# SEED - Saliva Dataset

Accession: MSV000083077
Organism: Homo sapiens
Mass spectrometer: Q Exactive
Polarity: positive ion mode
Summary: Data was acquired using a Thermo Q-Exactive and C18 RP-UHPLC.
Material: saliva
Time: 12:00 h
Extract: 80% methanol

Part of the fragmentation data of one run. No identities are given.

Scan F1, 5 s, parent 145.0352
```text
56.965  5,
84.960  100,
97.008  6,
99.044  5,
102.970  29,
120.981  14,
121.966  6,
122.019  74
```

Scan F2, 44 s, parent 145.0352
```text
56.965  5,
69.034  3,
84.960  100,
86.096  5,
97.008  8,
99.044  7,
102.970  27,
120.981  16,
121.966  4,
122.019  88
```

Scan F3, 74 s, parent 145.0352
```text
56.965  4,
81.070  4,
84.960  100,
97.008  6,
99.044  6,
102.970  28,
120.981  13,
121.966  4,
122.019  77
```

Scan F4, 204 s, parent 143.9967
```text
56.965  12,
70.013  9,
79.018  69,
84.960  100,
88.023  51,
102.970  27,
120.024  8,
120.981  14,
121.966  6,
122.019  40
```

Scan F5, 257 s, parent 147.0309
```text
64.928  12,
84.960  16,
92.018  3,
97.008  12,
119.085  3,
122.019  20,
123.023  4,
123.964  67,
124.015  100,
142.025  18
```

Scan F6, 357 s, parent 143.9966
```text
56.965  14,
62.929  4,
70.013  14,
79.018  100,
84.960  14,
88.023  73,
97.028  4,
102.970  4,
121.966  28,
122.019  7
```

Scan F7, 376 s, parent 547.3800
```text
52.064  4,
62.948  4,
104.107  10,
175.993  6,
176.786  5,
184.073  23,
419.082  6,
488.558  6,
547.381  100
```

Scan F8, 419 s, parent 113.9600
```text
71.029  100,
71.940  4,
72.937  19,
80.035  25,
90.001  39,
90.948  10,
91.001  18,
99.006  27,
100.006  14,
100.024  5
```

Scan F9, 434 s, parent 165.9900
```text
84.960  100,
102.970  27,
115.964  4,
120.981  16,
124.087  10,
125.082  4,
125.986  3,
142.967  8,
143.997  10,
148.087  3
```

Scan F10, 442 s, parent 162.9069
```text
105.034  100,
113.110  7,
113.964  15,
117.980  11,
121.957  9,
122.071  12,
140.030  13
```

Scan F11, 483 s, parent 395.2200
```text
116.972  34,
158.995  26,
173.011  49,
174.990  54,
177.006  40,
189.005  61,
313.166  38,
331.177  100,
349.189  71,
367.199  23
```

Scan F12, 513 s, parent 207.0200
```text
84.960  4,
115.964  100,
116.972  7,
133.975  41,
148.087  3,
156.990  4,
165.113  6,
165.991  6,
184.001  17
```

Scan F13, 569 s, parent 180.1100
```text
57.935  3,
111.968  14,
113.963  4,
116.972  100,
121.076  4,
138.102  16,
139.087  3,
139.988  38,
162.101  4,
180.113  38
```

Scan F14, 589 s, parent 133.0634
```text
65.026  16,
86.096  21,
89.002  100,
90.001  19,
98.007  64,
99.006  8,
101.011  5,
117.959  22,
118.967  5,
133.063  48
```

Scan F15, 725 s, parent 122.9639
```text
56.965  32,
70.013  19,
79.018  100,
88.023  30
```

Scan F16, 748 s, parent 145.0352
```text
62.929  7,
84.960  100,
97.008  7,
99.044  6,
102.970  28,
103.956  6,
118.967  6,
120.981  15,
121.966  53,
122.019  70
```
